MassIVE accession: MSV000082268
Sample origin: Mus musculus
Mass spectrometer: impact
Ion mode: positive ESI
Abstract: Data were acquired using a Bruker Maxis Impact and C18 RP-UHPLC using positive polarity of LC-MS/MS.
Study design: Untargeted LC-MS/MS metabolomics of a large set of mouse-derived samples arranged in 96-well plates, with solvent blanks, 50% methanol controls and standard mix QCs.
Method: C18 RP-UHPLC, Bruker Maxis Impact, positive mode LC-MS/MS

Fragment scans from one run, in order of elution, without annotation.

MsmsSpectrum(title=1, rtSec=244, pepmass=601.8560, data=[(89.057, 37), (133.087, 100), (144.075, 48), (166.088, 35), (177.111, 54), (600.302, 45)])

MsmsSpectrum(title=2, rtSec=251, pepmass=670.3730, data=[(133.087, 16), (188.105, 5), (622.032, 6), (667.369, 5), (670.376, 100)])

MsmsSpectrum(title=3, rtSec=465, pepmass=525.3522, data=[(341.312, 5), (525.350, 100)])

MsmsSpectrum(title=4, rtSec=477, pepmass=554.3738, data=[(389.256, 4), (551.352, 3), (554.372, 100)])

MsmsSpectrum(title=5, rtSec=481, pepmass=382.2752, data=[(129.049, 14), (145.045, 9), (198.089, 6), (363.316, 5), (364.263, 41), (365.269, 9), (382.276, 100)])

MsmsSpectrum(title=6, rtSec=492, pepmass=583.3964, data=[(175.130, 2), (581.379, 2), (583.394, 100)])

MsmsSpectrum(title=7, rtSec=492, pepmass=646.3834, data=[(161.059, 19), (162.063, 2), (175.112, 6), (177.091, 4), (205.086, 2), (217.122, 100), (218.126, 14), (255.138, 2), (261.149, 50), (262.152, 8), (269.155, 3), (325.217, 84), (326.219, 19), (327.224, 3), (367.229, 5), (391.227, 3)])

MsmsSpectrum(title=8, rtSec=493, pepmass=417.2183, data=[(116.986, 3), (325.217, 100), (326.220, 23), (327.221, 4), (415.219, 2), (417.222, 2)])

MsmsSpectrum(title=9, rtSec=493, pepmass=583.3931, data=[(325.216, 14), (326.220, 4), (417.219, 4), (459.203, 6), (485.226, 3), (580.382, 2), (583.394, 100)])

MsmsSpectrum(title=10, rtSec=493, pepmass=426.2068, data=[(309.185, 2), (325.217, 100), (326.221, 24), (327.221, 3), (336.096, 3), (338.097, 20), (339.099, 4), (340.097, 5)])

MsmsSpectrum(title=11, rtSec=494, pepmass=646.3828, data=[(161.059, 22), (162.063, 3), (175.112, 7), (177.092, 6), (205.085, 3), (217.123, 100), (218.126, 14), (261.149, 57), (262.153, 8), (269.155, 2), (325.217, 95), (326.221, 22), (327.223, 2), (367.229, 4), (391.230, 4)])

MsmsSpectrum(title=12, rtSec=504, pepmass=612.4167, data=[(609.409, 5), (610.365, 4), (612.416, 100)])

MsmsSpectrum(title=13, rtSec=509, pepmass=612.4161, data=[(609.350, 3), (612.415, 100)])

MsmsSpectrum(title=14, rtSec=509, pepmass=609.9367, data=[(117.091, 77), (157.112, 100)])

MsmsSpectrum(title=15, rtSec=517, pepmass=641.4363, data=[(283.261, 5), (332.297, 4), (638.403, 4), (641.438, 100)])

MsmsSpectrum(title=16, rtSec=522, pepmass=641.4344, data=[(283.259, 3), (563.377, 4), (641.434, 100)])

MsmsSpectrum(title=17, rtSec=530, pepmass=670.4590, data=[(447.299, 3), (563.384, 3), (667.429, 3), (670.459, 100)])

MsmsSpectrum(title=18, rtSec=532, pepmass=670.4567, data=[(186.118, 2), (280.196, 2), (283.270, 2), (447.298, 2), (505.336, 2), (670.458, 100)])

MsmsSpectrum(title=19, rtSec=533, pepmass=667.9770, data=[(311.296, 93), (389.244, 73), (447.296, 100), (621.423, 88)])

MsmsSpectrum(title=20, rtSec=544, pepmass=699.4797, data=[(117.092, 3), (384.328, 4), (447.292, 3), (563.378, 2), (621.426, 3), (699.478, 100)])

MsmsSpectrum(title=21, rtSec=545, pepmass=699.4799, data=[(280.188, 2), (384.329, 5), (389.248, 2), (401.355, 3), (505.336, 2), (621.418, 2), (665.601, 2), (699.479, 100)])

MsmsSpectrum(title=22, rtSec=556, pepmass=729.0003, data=[(727.482, 4), (728.999, 100)])

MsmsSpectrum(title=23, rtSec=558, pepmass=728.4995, data=[(389.250, 3), (413.266, 2), (447.291, 4), (621.430, 3), (685.443, 3), (728.498, 100)])

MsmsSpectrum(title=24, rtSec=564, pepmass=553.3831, data=[(282.280, 10), (550.628, 100), (551.344, 5), (551.635, 47), (553.387, 60)])

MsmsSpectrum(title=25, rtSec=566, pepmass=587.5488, data=[(558.011, 4), (587.551, 100)])

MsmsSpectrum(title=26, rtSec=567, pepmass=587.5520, data=[(587.550, 100)])

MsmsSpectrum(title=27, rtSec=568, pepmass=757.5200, data=[(757.519, 100)])

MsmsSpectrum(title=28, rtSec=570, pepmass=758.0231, data=[(756.506, 5), (758.025, 100)])

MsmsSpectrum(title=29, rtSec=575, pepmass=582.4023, data=[(558.017, 4), (582.404, 100)])

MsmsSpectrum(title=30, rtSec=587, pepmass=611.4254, data=[(611.428, 100), (611.925, 95)])

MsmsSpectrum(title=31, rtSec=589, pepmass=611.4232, data=[(609.347, 4), (611.425, 100)])

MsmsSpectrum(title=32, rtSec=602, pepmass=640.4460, data=[(640.446, 100)])

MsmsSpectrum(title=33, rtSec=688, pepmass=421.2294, data=[(115.963, 7), (147.113, 13), (221.058, 5), (262.048, 19), (265.046, 5), (278.084, 28), (280.071, 6), (321.147, 6), (325.146, 9), (344.667, 8), (352.679, 100), (353.180, 29), (353.676, 35), (354.177, 17), (354.682, 6), (403.205, 14), (404.216, 6)])
